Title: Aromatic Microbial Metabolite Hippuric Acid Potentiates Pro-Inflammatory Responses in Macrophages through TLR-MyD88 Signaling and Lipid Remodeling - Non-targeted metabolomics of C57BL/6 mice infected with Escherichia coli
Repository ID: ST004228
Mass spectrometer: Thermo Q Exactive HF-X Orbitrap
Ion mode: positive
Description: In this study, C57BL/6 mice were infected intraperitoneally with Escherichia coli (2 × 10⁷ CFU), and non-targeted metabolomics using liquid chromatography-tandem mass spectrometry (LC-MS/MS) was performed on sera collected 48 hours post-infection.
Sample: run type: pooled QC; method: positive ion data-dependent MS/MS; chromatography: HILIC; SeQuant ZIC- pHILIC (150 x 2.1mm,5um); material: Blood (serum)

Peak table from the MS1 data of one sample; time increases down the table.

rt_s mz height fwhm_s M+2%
82 263.6849 4.4e5 7 -
82 82.6102 4.4e5 4 -
82 185.6233 3.9e5 4 -
82 238.1525 3.7e5 9 -
82 719.4257 3.4e5 4 -
82 713.4239 3.4e5 3 -
82 185.6260 3.2e5 4 -
83 554.1772 6.1e6 7 24
83 628.1961 5.0e6 7 37
83 357.2153 4.0e6 7 -
83 529.2557 3.7e6 5 -
83 294.8618 3.6e6 8 -
83 445.1210 3.3e6 8 18
83 702.2149 3.1e6 6 46
83 389.2545 2.1e6 7 -
83 429.0896 2.0e6 8 26
83 425.7755 1.7e6 8 -
83 357.0675 1.5e6 8 -
83 582.2085 1.4e6 8 28
83 530.3489 1.3e6 9 -
83 363.1921 1.3e6 7 -
83 259.1698 1.0e6 17 -
83 583.3783 9.7e5 5 -
83 502.3175 9.5e5 7 -
83 181.0864 9.2e5 23 -
83 682.3643 8.3e5 8 -
83 292.4437 7.9e5 4 -
83 656.2273 7.8e5 6 -
83 440.4107 7.4e5 16 -
83 536.1666 7.1e5 6 -
83 363.2384 7.0e5 4 -
83 141.0663 7.0e5 9 -
83 436.3429 6.5e5 23 -
83 308.0262 6.5e5 7 -
83 505.0878 6.5e5 8 -
83 538.1455 6.2e5 9 -
83 266.1870 5.8e5 9 -
83 292.1929 5.7e5 7 -
83 462.1474 5.1e5 6 -
83 285.0103 4.7e5 15 -
83 468.4421 4.6e5 19 -
83 219.1749 4.4e5 30 -
83 612.1643 4.4e5 6 -
83 334.4798 4.2e5 6 -
83 382.0451 3.9e5 14 -
83 429.2366 3.7e5 6 -
83 632.1547 3.5e5 5 -
83 342.8760 3.3e5 4 -
83 320.9517 3.2e5 5 -
83 431.3166 3.0e5 6 -
84 480.1582 3.7e6 8 19
84 225.0435 3.2e6 16 -
84 79.3841 3.2e6 7 -
84 463.1315 2.9e6 9 26
84 281.0516 2.7e6 16 -
84 508.1897 2.4e6 7 24
84 356.0696 2.1e6 9 -
84 351.2439 1.3e6 6 -
84 250.0388 6.7e5 21 -
84 526.3625 6.4e5 6 -
84 282.0511 5.7e5 15 -
84 445.6369 5.6e5 5 -
84 463.8020 5.1e5 6 -
84 373.0813 5.1e5 10 -
84 490.4029 4.9e5 6 -
84 249.0591 4.8e5 19 -
84 379.2285 4.7e5 9 -
84 309.5370 4.3e5 3 -
84 447.1004 4.2e5 9 -
84 283.0484 4.0e5 13 -
84 579.1073 3.7e5 5 -
84 250.0563 3.2e5 5 -
85 322.0784 6.2e6 16 -
85 190.0719 5.2e6 9 -
85 248.0595 3.3e6 13 -
85 149.0453 2.8e6 9 -
85 255.1597 1.9e6 9 -
85 323.0774 1.0e6 16 -
85 485.2908 9.4e5 9 -
85 372.2207 8.2e5 9 -
85 167.0559 7.6e5 17 -
85 415.0375 6.4e5 15 -
85 301.0592 5.6e5 18 -
85 631.1935 5.1e5 10 -
85 191.0715 4.8e5 6 -
85 135.0808 4.7e5 31 -
85 359.0291 4.6e5 18 -
85 341.3533 4.0e5 13 -
85 414.3223 3.7e5 4 -
85 567.3650 3.1e5 5 -
86 224.0638 5.2e6 12 -
86 299.0624 5.1e6 12 -
86 384.7728 4.5e6 7 -
86 107.0495 4.1e6 19 -
86 298.0827 3.8e6 8 -
86 434.1705 3.1e6 8 19
86 430.2445 2.3e6 9 -
86 406.1391 2.3e6 8 15
86 256.8511 2.1e6 17 -
86 599.3915 2.1e6 11 -
86 237.1491 2.0e6 20 -
86 464.2841 1.9e6 13 -
86 338.3423 1.4e6 21 -
86 322.2125 1.3e6 8 -
86 264.0908 1.2e6 15 -
86 431.0689 1.1e6 10 -
86 324.0751 8.6e5 7 -
86 517.3316 7.8e5 9 -
86 315.0936 7.3e5 7 -
86 193.1391 6.0e5 21 -
86 399.2514 5.1e5 22 -
86 558.1358 4.5e5 4 -
86 333.5410 4.3e5 7 -
86 251.0474 4.1e5 17 -
86 586.1672 4.1e5 11 -
86 500.3055 4.0e5 8 -
86 227.0403 3.5e5 5 -
86 225.1127 3.4e5 33 -
86 55.7652 3.3e5 6 -
86 226.0606 3.2e5 7 -
86 458.3485 3.1e5 5 -
87 332.1202 5.3e6 10 -
87 376.2602 4.1e6 13 -
87 451.3192 2.7e6 14 -
87 393.2867 2.6e6 9 -
87 421.3181 2.0e6 13 -
87 360.1515 1.8e6 6 -
87 310.2383 1.8e6 18 -
87 449.3495 1.0e6 13 -
87 512.1482 9.6e5 8 -
87 355.2849 9.3e5 13 -
87 496.2738 8.5e5 19 -
87 333.1192 7.6e5 8 -
87 460.2554 6.8e5 13 -
87 315.2046 6.7e5 9 -
87 207.0324 6.3e5 11 -
87 314.1474 5.9e5 24 -
87 267.1724 5.8e5 20 -
87 334.1171 5.5e5 11 -
87 199.0371 5.1e5 20 -
87 177.0875 4.7e5 18 -
87 226.0431 4.4e5 18 -
87 374.5791 4.4e5 4 -
87 121.0652 4.3e5 30 -
87 328.3216 3.9e5 10 -
87 285.2907 3.9e5 18 -
87 192.0512 3.8e5 6 -
87 227.0228 3.6e5 5 -
87 235.1336 3.6e5 15 -
87 484.1169 3.2e5 6 -
87 373.3149 3.1e5 4 -
87 381.2027 4.0e6 13 -
87 358.2020 1.9e6 19 20
87 357.0499 1.9e6 14 17
87 263.2375 1.5e6 9 -
87 415.2123 1.2e6 18 -
87 453.2604 5.2e5 7 -
87 309.2066 4.9e5 19 -
87 370.2961 4.6e5 8 -
87 357.3004 4.2e5 12 -
87 327.0088 3.7e5 23 -
87 53.5905 3.7e5 5 -
87 329.0057 3.4e5 18 -
87 253.1804 3.3e5 26 -
87 732.5553 3.3e5 16 -
88 531.3111 9.2e5 22 -
88 498.3183 6.0e5 8 -
88 84.2842 5.4e5 15 -
88 245.2270 4.7e5 15 -
88 163.0758 4.6e5 33 -
88 213.1491 4.3e5 17 -
88 418.3534 3.8e5 11 -
88 272.2227 3.6e5 3 -
88 84.2850 3.5e5 6 -
88 284.2954 3.4e5 19 -
88 374.3272 3.0e5 6 -
88 291.1960 3.0e5 4 -
89 438.1291 8.6e5 16 -
89 432.2392 8.6e5 18 -
89 361.2743 5.8e5 27 -
89 621.3045 4.4e5 8 -
89 362.1308 4.1e5 9 -
89 437.2656 3.4e5 13 -
89 221.1179 3.1e5 8 -
90 419.7757 1.4e6 17 -
90 119.0859 9.7e5 21 -
90 387.1811 6.1e5 20 -
90 363.2171 5.9e5 10 -
90 486.3629 5.4e5 27 -
90 149.0966 4.5e5 35 -
90 387.1937 3.4e5 14 -
90 417.3371 3.1e5 16 -
91 123.1172 9.9e5 24 -
91 460.2704 8.9e5 18 -
91 283.0311 8.5e5 16 -
91 393.2521 5.5e5 18 -
91 603.2940 4.9e5 8 -
91 404.2075 4.5e5 19 -
92 317.2159 2.2e6 21 -
92 374.3636 1.2e6 22 -
